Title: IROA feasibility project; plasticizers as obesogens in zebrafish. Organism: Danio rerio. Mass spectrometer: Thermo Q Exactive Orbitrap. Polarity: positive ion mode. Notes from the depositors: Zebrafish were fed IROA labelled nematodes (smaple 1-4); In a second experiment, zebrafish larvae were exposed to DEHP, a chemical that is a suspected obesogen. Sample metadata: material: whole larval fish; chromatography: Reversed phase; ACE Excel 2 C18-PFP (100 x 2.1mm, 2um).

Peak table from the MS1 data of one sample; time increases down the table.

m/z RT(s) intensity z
133.061 72 1.1e5 -
112.526 72 8.8e4 -
104.022 72 8.1e4 -
219.098 72 9.6e4 -
212.102 73 2.4e5 1
119.038 73 1.1e5 -
166.040 73 8.6e4 2
329.080 74 3.2e5 1
141.066 74 2.5e5 1
142.543 74 1.2e5 -
240.032 74 5.4e4 -
211.002 74 5.0e4 -
143.039 74 8.8e4 -
189.123 75 1.1e5 1
102.535 75 5.5e4 -
130.086 75 9.5e4 -
189.087 75 8.5e4 -
201.039 75 7.6e4 -
82.537 76 1.9e5 -
145.035 76 1.3e5 -
159.112 76 2.0e5 1
265.137 76 1.6e5 1
236.110 76 1.1e5 1
273.154 77 3.4e5 -
244.129 77 2.1e5 -
256.129 77 6.4e4 -
115.050 77 1.2e5 -
266.073 77 6.8e4 2
199.987 77 6.7e4 -
164.994 77 5.7e4 -
227.086 78 3.5e5 1
111.039 78 1.1e5 -
120.077 78 5.2e4 -
233.124 79 7.7e4 -
180.990 80 8.8e4 -
245.112 80 6.9e4 1
114.518 81 1.2e5 -
126.026 81 1.9e5 -
236.110 83 9.6e4 1
265.137 83 8.9e4 1
